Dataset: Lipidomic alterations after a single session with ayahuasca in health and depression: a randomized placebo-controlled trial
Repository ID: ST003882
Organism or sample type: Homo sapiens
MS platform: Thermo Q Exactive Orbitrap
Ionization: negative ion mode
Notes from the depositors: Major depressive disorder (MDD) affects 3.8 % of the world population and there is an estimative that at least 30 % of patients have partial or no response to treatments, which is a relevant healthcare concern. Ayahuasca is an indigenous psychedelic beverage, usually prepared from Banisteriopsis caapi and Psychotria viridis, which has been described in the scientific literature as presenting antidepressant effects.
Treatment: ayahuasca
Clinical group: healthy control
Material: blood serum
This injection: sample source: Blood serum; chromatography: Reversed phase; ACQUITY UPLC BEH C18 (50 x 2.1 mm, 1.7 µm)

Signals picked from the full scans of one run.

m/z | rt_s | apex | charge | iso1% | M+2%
686.5691 | 646 | 2.9e5 | - | - | -
456.9348 | 646 | 2.7e5 | - | - | -
440.9497 | 646 | 2.6e5 | - | - | -
141.0243 | 646 | 2.3e5 | - | - | -
319.0341 | 646 | 2.0e5 | - | - | -
461.2401 | 646 | 1.8e5 | - | - | -
639.2651 | 646 | 2.7e5 | - | - | -
389.2185 | 646 | 2.1e5 | - | - | -
203.0297 | 646 | 2.1e5 | - | - | -
304.9644 | 646 | 1.9e5 | - | - | -
216.9890 | 647 | 2.9e5 | - | - | -
819.5956 | 647 | 2.8e5 | - | - | -
202.9970 | 647 | 2.8e5 | - | - | -
715.3959 | 647 | 2.1e5 | - | - | -
209.0674 | 647 | 1.9e5 | - | - | -
280.9791 | 648 | 2.8e5 | - | - | -
378.9854 | 648 | 2.8e5 | - | - | -
285.2073 | 648 | 2.5e5 | - | - | -
418.9678 | 649 | 3.5e5 | - | - | -
221.9996 | 649 | 1.7e5 | - | - | -
875.3020 | 649 | 3.8e5 | 1 | 77 | -
301.0778 | 649 | 2.8e5 | - | - | -
224.0235 | 649 | 2.6e5 | - | - | -
216.9180 | 649 | 2.4e5 | - | - | -
465.9873 | 649 | 2.2e5 | - | - | -
496.8905 | 650 | 3.5e5 | - | - | -
413.2210 | 650 | 3.0e5 | - | - | -
323.2206 | 650 | 2.9e5 | - | - | -
464.0159 | 650 | 2.7e5 | - | - | -
437.0258 | 650 | 2.6e5 | - | - | -
432.9506 | 650 | 2.0e5 | - | - | -
188.0354 | 650 | 1.9e5 | - | - | -
651.2467 | 651 | 2.5e5 | - | - | -
289.1296 | 651 | 2.3e5 | - | - | -
500.9165 | 651 | 2.3e5 | - | - | -
255.1240 | 651 | 2.2e5 | - | - | -
298.2472 | 651 | 2.1e5 | - | - | -
351.2523 | 651 | 1.7e5 | - | - | -
627.5211 | 651 | 4.4e5 | 1 | 40 | -
306.0268 | 651 | 3.1e5 | - | - | -
275.1505 | 651 | 2.9e5 | - | - | -
150.0020 | 651 | 2.1e5 | - | - | -
183.1027 | 651 | 2.0e5 | - | - | -
316.9247 | 651 | 2.0e5 | - | - | -
365.1376 | 651 | 1.6e5 | - | - | -
531.2835 | 652 | 3.4e5 | - | - | -
194.9888 | 652 | 3.3e5 | - | - | -
621.0018 | 652 | 3.0e5 | - | - | -
257.0521 | 652 | 2.7e5 | - | - | -
178.9783 | 652 | 1.9e5 | - | - | -
389.2905 | 652 | 1.8e5 | - | - | -
141.0216 | 653 | 4.0e5 | - | - | -
469.0295 | 653 | 3.6e5 | - | - | -
203.9829 | 653 | 2.8e5 | - | - | -
328.8850 | 653 | 2.5e5 | - | - | -
290.8837 | 653 | 2.3e5 | - | - | -
457.2448 | 654 | 1.5e5 | - | - | -
747.7233 | 654 | 4.1e5 | - | - | -
302.9992 | 654 | 3.2e5 | - | - | -
759.4036 | 654 | 2.7e5 | - | - | -
229.1445 | 654 | 2.2e5 | - | - | -
285.1348 | 654 | 2.0e5 | - | - | -
354.9259 | 654 | 1.7e5 | - | - | -
226.1450 | 654 | 1.6e5 | - | - | -
199.1341 | 654 | 1.6e5 | - | - | -
257.2124 | 654 | 1.4e5 | - | - | -
598.9389 | 655 | 2.6e5 | - | - | -
487.2910 | 655 | 2.5e5 | - | - | -
325.2387 | 655 | 2.3e5 | - | - | -
447.2714 | 655 | 2.2e5 | - | - | -
204.0001 | 655 | 2.2e5 | - | - | -
287.1139 | 655 | 2.0e5 | - | - | -
680.5544 | 655 | 2.0e5 | - | - | -
313.1297 | 655 | 1.9e5 | - | - | -
141.0112 | 656 | 4.2e5 | - | - | -
509.3590 | 656 | 2.9e5 | - | - | -
203.9909 | 656 | 2.1e5 | - | - | -
401.1818 | 656 | 1.7e5 | - | - | -
315.1814 | 657 | 3.0e5 | - | - | -
315.9277 | 657 | 2.1e5 | - | - | -
327.1452 | 657 | 2.0e5 | - | - | -
803.7495 | 657 | 1.9e5 | - | - | -
334.9930 | 657 | 2.9e5 | - | - | -
791.7501 | 657 | 2.4e5 | - | - | -
670.5740 | 657 | 2.0e5 | - | - | -
303.1451 | 657 | 1.9e5 | - | - | -
572.8764 | 658 | 2.0e5 | - | - | -
395.3897 | 658 | 1.9e5 | - | - | -
151.0400 | 659 | 2.0e5 | - | - | -
437.4368 | 659 | 3.9e5 | - | - | -
760.4058 | 659 | 2.8e5 | - | - | -
925.8113 | 659 | 2.7e5 | - | - | -
440.9496 | 659 | 2.5e5 | - | - | -
173.0042 | 659 | 2.1e5 | - | - | -
298.2471 | 659 | 2.1e5 | - | - | -
627.5602 | 660 | 3.5e5 | - | - | -
188.0355 | 660 | 1.5e5 | - | - | -
301.0110 | 661 | 3.1e5 | - | - | -
255.1240 | 661 | 2.5e5 | - | - | -
549.3654 | 661 | 2.3e5 | - | - | -
252.9789 | 661 | 2.3e5 | - | - | -
338.2399 | 661 | 2.3e5 | - | - | -
203.0298 | 662 | 2.0e5 | - | - | -
1005.5543 | 662 | 2.3e5 | - | - | -
456.9350 | 662 | 2.2e5 | - | - | -
461.2396 | 662 | 2.1e5 | - | - | -
129.0193 | 662 | 2.0e5 | - | - | -
174.9926 | 662 | 1.8e5 | - | - | -
378.9853 | 663 | 2.2e5 | - | - | -
224.9931 | 663 | 2.1e5 | - | - | -
853.5352 | 664 | 2.5e5 | - | - | -
309.1740 | 664 | 2.4e5 | - | - | -
503.2868 | 664 | 2.2e5 | - | - | -
931.5137 | 664 | 2.1e5 | - | - | -
877.5310 | 664 | 3.5e5 | - | - | -
173.0819 | 664 | 2.5e5 | - | - | -
285.2711 | 664 | 2.4e5 | - | - | -
433.2088 | 664 | 2.2e5 | - | - | -
403.2706 | 664 | 2.0e5 | - | - | -
383.1434 | 665 | 2.3e5 | - | - | -
144.1110 | 665 | 2.3e5 | - | - | -
141.0243 | 665 | 1.7e5 | - | - | -
1004.5558 | 666 | 3.8e5 | - | - | -
459.3276 | 666 | 2.6e5 | - | - | -
660.5534 | 666 | 2.3e5 | - | - | -
155.1078 | 666 | 2.3e5 | - | - | -
198.9756 | 666 | 2.1e5 | - | - | -
795.5678 | 666 | 3.9e5 | - | - | -
731.7287 | 666 | 2.6e5 | - | - | -
603.2517 | 666 | 2.6e5 | - | - | -
411.3484 | 666 | 2.2e5 | - | - | -
407.2831 | 666 | 2.0e5 | - | - | -
1042.5298 | 667 | 3.6e5 | 1 | 55 | -
297.0083 | 667 | 3.4e5 | - | - | -
708.6524 | 667 | 3.0e5 | - | - | -
483.2634 | 667 | 2.8e5 | - | - | -
385.1877 | 667 | 2.7e5 | - | - | -
401.1817 | 667 | 2.2e5 | - | - | -
329.2336 | 667 | 1.9e5 | - | - | -
216.0044 | 667 | 1.8e5 | - | - | -
507.4785 | 668 | 4.0e5 | - | - | -
684.5979 | 668 | 3.4e5 | - | - | -
919.5698 | 668 | 2.4e5 | - | - | -
140.9725 | 668 | 2.2e5 | - | - | -
361.2237 | 668 | 2.1e5 | - | - | -
925.5773 | 669 | 4.1e5 | - | - | -
937.5957 | 669 | 3.4e5 | - | - | -
831.8168 | 669 | 2.6e5 | - | - | -
215.1654 | 669 | 1.9e5 | - | - | -
747.5827 | 669 | 4.4e5 | - | - | -
951.5634 | 669 | 3.7e5 | - | - | -
429.2133 | 669 | 2.2e5 | - | - | -
399.2388 | 669 | 2.0e5 | - | - | -
351.2210 | 670 | 3.8e5 | - | - | -
840.5769 | 670 | 3.6e5 | - | - | -
909.5644 | 670 | 3.2e5 | - | - | -
419.2287 | 670 | 3.0e5 | - | - | -
343.1763 | 670 | 2.7e5 | - | - | -
983.5618 | 670 | 2.3e5 | - | - | -
199.0529 | 670 | 2.1e5 | - | - | -
701.5946 | 671 | 3.9e5 | 1 | 64 | -
394.9767 | 671 | 3.1e5 | - | - | -
1007.5845 | 671 | 2.6e5 | 1 | 70 | -
621.0018 | 671 | 2.3e5 | - | - | -
241.1810 | 671 | 2.1e5 | - | - | -
383.2801 | 671 | 2.0e5 | - | - | -
879.5320 | 671 | 2.0e5 | - | - | -
878.5335 | 671 | 1.9e5 | - | - | -
389.2905 | 671 | 1.5e5 | - | - | -
795.5695 | 671 | 3.9e5 | - | - | -
301.0107 | 671 | 2.9e5 | - | - | -
549.5259 | 671 | 2.2e5 | - | - | -
173.1183 | 671 | 1.8e5 | - | - | -
875.5707 | 672 | 3.1e5 | 1 | 77 | -
237.9929 | 672 | 2.7e5 | - | - | -
341.2334 | 672 | 2.4e5 | - | - | -
868.6089 | 672 | 2.4e5 | - | - | -
494.9000 | 672 | 2.1e5 | - | - | -
102.8503 | 672 | 1.7e5 | - | - | -
961.5520 | 673 | 4.2e5 | - | - | -
881.6219 | 673 | 3.4e5 | 1 | 88 | -
1003.6073 | 673 | 3.3e5 | - | - | -
173.0043 | 673 | 2.4e5 | - | - | -
926.5805 | 673 | 2.4e5 | - | - | -
283.1554 | 673 | 2.4e5 | - | - | -
977.9223 | 673 | 2.3e5 | - | - | -
1057.5811 | 673 | 2.2e5 | 1 | 93 | -
287.0448 | 674 | 3.1e5 | - | - | -
289.1295 | 674 | 2.7e5 | - | - | -
457.9995 | 674 | 2.6e5 | - | - | -
898.6117 | 674 | 2.5e5 | - | - | -
1075.5932 | 674 | 2.7e5 | 1 | 87 | -
172.1425 | 674 | 2.7e5 | - | - | -
224.0234 | 674 | 2.6e5 | - | - | -
287.1866 | 674 | 2.4e5 | - | - | -
385.1875 | 674 | 2.3e5 | - | - | -
842.5930 | 675 | 4.0e5 | - | - | -
1006.5828 | 675 | 3.6e5 | - | - | -
871.5932 | 675 | 3.6e5 | - | - | -
1113.5693 | 675 | 3.4e5 | - | - | -
